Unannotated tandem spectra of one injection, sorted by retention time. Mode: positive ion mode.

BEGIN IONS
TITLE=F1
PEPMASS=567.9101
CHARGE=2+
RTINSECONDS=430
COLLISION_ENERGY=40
685.3945 73
567.9113 999
492.8820 50
468.3557 93
467.8568 478
368.3508 370
324.2170 66
314.2660 51
311.2937 323
284.1828 67
276.5235 47
202.1073 502
184.0735 58
145.0494 321
123.1168 389
115.7658 42
115.0967 48
102.0917 300
101.3552 50
99.0450 77
95.0859 59
87.2533 48
84.0815 322
81.5885 46
81.0706 363
END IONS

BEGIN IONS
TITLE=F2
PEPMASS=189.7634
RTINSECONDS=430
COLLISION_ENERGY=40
101.0609 999
91.1070 923
78.9099 874
END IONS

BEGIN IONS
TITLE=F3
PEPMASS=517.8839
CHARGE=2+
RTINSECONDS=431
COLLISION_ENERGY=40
1024.7814 73
912.3839 67
823.5990 167
699.3808 66
613.3696 94
517.8838 999
359.0004 69
340.3203 409
283.2628 292
265.7696 57
220.3652 59
202.1075 286
198.8833 52
198.2891 51
194.4497 47
156.1023 73
145.0493 155
131.5658 55
130.0863 913
123.1170 315
102.1284 82
102.0916 289
88.1123 61
84.0812 295
81.0704 203
73.0292 303
END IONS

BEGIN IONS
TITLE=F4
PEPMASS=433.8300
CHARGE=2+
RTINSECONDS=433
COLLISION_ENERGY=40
852.9078 141
754.2720 148
481.6113 124
481.3487 135
433.8322 999
416.2262 183
368.3535 440
326.7716 253
326.2688 475
312.2981 286
311.2948 587
283.9039 116
235.7997 125
219.1301 110
217.1277 135
216.1225 632
202.1070 154
159.0653 353
123.5676 124
123.1172 573
117.0921 112
115.0396 173
102.0917 552
99.0445 322
93.5674 106
88.4299 100
85.1020 108
84.0816 268
81.0706 417
71.0861 166
67.9713 102
END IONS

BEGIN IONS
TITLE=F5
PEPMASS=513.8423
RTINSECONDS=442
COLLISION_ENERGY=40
411.0942 404
302.4942 394
236.8728 402
171.5207 385
133.2533 390
113.8568 309
112.7824 321
111.1829 337
96.5807 999
90.2918 350
73.2138 348
68.3775 354
END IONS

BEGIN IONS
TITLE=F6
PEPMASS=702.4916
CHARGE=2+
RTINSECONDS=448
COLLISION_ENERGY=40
1175.6415 15
1107.7677 30
1106.7853 54
983.5829 15
982.5760 42
823.5925 18
702.4918 999
699.4157 21
623.4984 18
595.9338 14
595.4305 73
494.8821 28
485.2871 26
453.8410 17
391.7437 25
341.3237 31
340.3203 282
324.2170 23
298.2006 49
285.1807 61
284.2675 15
284.1843 56
283.2624 241
245.1511 15
228.1222 14
216.1229 209
202.1071 184
184.0745 17
166.1587 33
159.0650 85
145.0494 114
123.1168 174
115.0392 62
110.0967 27
102.0917 260
99.0443 95
END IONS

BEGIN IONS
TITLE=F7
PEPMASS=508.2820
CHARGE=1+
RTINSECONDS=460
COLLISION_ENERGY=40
508.2798 868
478.5352 507
465.1423 490
382.9564 528
378.8365 441
374.9701 511
290.7763 491
117.0704 434
91.0547 734
88.1127 999
67.0550 562
END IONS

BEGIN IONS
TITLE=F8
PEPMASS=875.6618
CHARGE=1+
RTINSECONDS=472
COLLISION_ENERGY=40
390.2761 99
385.2729 294
184.0732 61
102.1281 999
95.0859 26
93.0702 26
91.0546 27
86.0969 33
81.0704 41
79.0547 43
67.0550 26
END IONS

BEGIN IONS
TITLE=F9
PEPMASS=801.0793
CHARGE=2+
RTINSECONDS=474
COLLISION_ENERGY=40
1417.9973 25
1151.7284 36
1134.8114 31
801.0776 999
758.4846 30
757.4797 36
660.5043 32
659.5012 53
517.3488 17
368.3509 197
324.2170 25
311.2939 168
285.1784 25
284.1832 34
263.8530 14
202.1070 116
187.0802 30
186.0776 100
185.0766 115
184.0731 333
166.1579 23
164.0071 26
145.0486 66
139.0863 12
128.1065 36
127.0034 26
125.0001 83
123.1169 108
120.9656 31
119.6507 16
112.3612 12
END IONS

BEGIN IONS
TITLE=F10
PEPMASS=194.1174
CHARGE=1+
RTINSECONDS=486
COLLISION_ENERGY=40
194.1172 999
176.1071 40
160.0575 23
152.0696 28
149.0591 32
148.1121 42
135.0440 958
133.0645 30
107.0496 152
105.0700 26
58.0660 222
END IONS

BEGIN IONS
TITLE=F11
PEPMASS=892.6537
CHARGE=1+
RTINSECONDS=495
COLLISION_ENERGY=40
834.5954 118
184.0732 999
125.0000 196
98.9844 27
86.0970 290
71.0737 41
END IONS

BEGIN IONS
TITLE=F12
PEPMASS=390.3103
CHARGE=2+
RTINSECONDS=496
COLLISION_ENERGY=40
568.4627 124
564.5084 77
390.3098 999
369.3550 68
368.3527 346
330.1933 55
311.2934 297
147.7617 60
147.2644 61
139.7421 47
130.0862 773
123.1171 365
114.0928 63
102.1282 50
102.0918 277
99.5177 52
95.0860 153
88.1125 85
84.0812 212
81.0704 308
79.0550 58
76.2214 51
73.0291 382
72.7613 57
58.0661 106
57.0708 74
END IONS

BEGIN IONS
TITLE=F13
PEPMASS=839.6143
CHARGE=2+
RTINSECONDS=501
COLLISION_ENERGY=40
839.6117 450
654.5524 110
188.0825 53
187.0809 178
186.0775 627
185.0768 514
184.0731 999
127.0041 121
126.0032 42
124.9999 231
END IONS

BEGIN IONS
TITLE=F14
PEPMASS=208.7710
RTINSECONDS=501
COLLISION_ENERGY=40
98.4933 306
96.5806 999
74.9495 279
51.0040 308
END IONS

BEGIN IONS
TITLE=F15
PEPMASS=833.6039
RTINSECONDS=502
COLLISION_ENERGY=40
482.6764 352
184.0735 999
97.4435 290
86.0968 373
72.6169 280
61.6843 280
END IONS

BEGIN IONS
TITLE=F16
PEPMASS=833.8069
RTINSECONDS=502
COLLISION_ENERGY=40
184.0730 999
124.9998 155
98.9845 31
86.0970 214
71.0736 30
60.0816 42
END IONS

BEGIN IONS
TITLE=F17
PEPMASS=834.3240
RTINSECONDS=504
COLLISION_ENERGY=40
184.0731 999
124.9999 178
98.9846 38
86.0970 242
71.0737 35
60.0817 48
END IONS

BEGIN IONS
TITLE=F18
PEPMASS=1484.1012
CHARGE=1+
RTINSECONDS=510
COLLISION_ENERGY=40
735.5728 213
734.5692 216
185.0768 61
184.0731 999
124.9999 241
END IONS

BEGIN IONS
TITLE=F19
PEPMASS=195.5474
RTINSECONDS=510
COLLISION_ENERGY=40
180.9769 306
133.0850 312
125.0524 305
110.1452 259
89.0602 999
56.9396 244
52.9319 230
END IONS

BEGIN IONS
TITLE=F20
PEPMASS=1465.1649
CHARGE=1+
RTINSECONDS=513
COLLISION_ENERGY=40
1465.1633 92
917.6313 26
734.5695 130
731.6047 79
184.0731 999
124.9999 185
104.1074 26
END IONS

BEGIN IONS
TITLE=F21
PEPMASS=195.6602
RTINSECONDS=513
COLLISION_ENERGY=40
178.1217 816
136.0760 999
59.9728 600
END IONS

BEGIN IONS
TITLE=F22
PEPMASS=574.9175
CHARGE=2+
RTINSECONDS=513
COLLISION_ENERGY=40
851.6360 61
827.4566 30
699.4072 86
578.6320 34
574.9170 999
556.5398 30
546.0203 32
468.3571 34
467.8567 126
443.0411 30
440.2687 28
379.7219 33
368.3516 374
311.2945 233
285.1792 29
284.1843 45
232.8518 27
216.1228 324
202.1071 225
184.1550 24
182.2422 26
159.0648 145
145.0496 115
138.6658 26
137.5113 25
123.1168 226
115.0391 80
102.0916 396
99.0443 99
95.0858 49
87.0439 25
84.0814 290
81.1382 31
81.0705 229
END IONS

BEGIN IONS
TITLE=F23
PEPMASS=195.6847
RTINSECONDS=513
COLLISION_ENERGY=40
161.8373 949
109.1138 999
END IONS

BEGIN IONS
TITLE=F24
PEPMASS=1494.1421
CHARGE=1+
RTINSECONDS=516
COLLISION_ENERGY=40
1494.1444 214
760.5837 186
734.5692 184
184.0731 999
124.9999 224
104.1073 23
END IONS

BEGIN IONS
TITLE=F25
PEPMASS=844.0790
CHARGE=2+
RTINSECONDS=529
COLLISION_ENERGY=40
1557.4572 45
1389.9542 66
1266.7573 53
1265.7538 55
982.5901 60
844.0751 999
761.1154 44
737.0276 96
703.5666 51
636.9790 43
636.4744 74
631.8237 51
623.4982 90
595.4312 55
533.8317 57
533.3346 70
341.3234 73
340.3199 531
324.2163 69
298.2003 88
285.1810 164
284.2658 74
284.1859 112
283.2624 484
228.1232 42
217.1251 54
216.1227 375
202.1069 561
198.9678 50
184.0732 671
166.1586 77
163.0159 48
159.0649 204
145.0493 295
124.9991 158
123.1167 385
END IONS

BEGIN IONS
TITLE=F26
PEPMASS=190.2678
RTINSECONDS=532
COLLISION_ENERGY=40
149.0231 479
73.0632 355
69.0846 999
64.9193 470
END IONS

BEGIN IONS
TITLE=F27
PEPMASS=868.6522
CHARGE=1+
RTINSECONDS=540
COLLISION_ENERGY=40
810.5963 119
184.0730 999
124.9998 193
104.1071 24
98.9845 39
86.0970 285
71.0735 28
END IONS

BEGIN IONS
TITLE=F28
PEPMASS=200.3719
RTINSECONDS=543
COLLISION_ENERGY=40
180.5745 427
163.4168 436
143.0113 425
96.5884 999
65.7053 391
63.0258 438
59.3745 365
END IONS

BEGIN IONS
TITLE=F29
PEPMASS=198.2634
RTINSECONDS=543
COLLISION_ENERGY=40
123.0805 999
85.0658 500
60.9477 491
59.9908 449
END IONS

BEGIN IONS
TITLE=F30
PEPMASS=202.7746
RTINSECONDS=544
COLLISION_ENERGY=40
200.4915 916
177.3388 993
70.4067 999
65.1725 950
59.9493 800
END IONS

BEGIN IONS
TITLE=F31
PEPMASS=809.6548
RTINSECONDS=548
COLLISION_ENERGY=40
185.0765 26
184.0730 999
124.9997 210
104.1075 23
98.9848 38
86.0969 322
71.0736 32
60.0815 46
END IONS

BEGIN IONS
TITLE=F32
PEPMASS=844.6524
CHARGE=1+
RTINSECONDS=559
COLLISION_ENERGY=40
786.5987 117
771.4891 23
184.0732 999
125.0000 199
98.9846 29
86.0971 301
71.0738 29
60.0817 37
END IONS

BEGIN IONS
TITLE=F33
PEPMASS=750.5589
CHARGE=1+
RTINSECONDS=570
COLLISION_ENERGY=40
88.1126 999
END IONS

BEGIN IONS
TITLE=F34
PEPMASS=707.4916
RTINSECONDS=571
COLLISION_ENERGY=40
614.4402 280
607.3876 318
544.7913 281
517.8421 276
495.2650 294
439.2032 355
327.0779 571
184.0734 999
86.0966 242
END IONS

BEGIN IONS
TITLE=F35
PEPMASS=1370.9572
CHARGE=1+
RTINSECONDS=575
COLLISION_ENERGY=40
732.0357 25
708.5049 134
663.4539 999
607.3888 292
551.3250 133
495.2642 637
439.2015 424
384.7663 21
383.1403 180
342.3076 22
327.0776 476
251.0463 67
END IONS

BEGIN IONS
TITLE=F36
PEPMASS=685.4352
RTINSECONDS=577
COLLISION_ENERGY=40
685.4350 999
621.5226 49
380.2255 40
338.2757 102
337.2736 78
133.1010 67
131.0857 59
129.8660 40
128.1445 36
119.0859 45
109.1014 58
105.0703 37
95.0859 76
93.0706 88
91.0548 55
81.0705 78
80.0579 39
79.0548 115
67.0550 106
END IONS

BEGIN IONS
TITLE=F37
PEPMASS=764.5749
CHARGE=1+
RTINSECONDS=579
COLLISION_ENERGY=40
102.1281 999
85.1017 21
60.0816 84
END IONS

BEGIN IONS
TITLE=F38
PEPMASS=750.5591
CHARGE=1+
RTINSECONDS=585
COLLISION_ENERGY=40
387.2890 21
184.0729 51
88.1126 999
END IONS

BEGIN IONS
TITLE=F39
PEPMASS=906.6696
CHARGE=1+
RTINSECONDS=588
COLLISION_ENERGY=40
848.6139 125
184.0731 999
124.9998 219
98.9844 45
86.0969 272
71.0736 54
END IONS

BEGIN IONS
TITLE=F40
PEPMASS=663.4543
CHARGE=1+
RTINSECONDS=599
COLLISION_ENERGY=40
663.4495 164
607.3911 537
551.3270 695
495.2645 542
439.2022 779
383.1400 772
327.0772 999
307.1084 29
251.0467 144
233.0368 39
153.0701 36
147.1168 50
105.0701 23
91.0547 81
57.0707 362
END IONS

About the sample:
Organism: Mus musculus
Instrument: Thermo Q Exactive Plus Orbitrap
Genotype: Fgf21 floxed control (wild type)
Time: 3 days post-surgery
Material: heart
Treatment: transverse aortic constriction
Method: positive ion mode, reversed phase C18
This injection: timepoint: 3 Days
Study: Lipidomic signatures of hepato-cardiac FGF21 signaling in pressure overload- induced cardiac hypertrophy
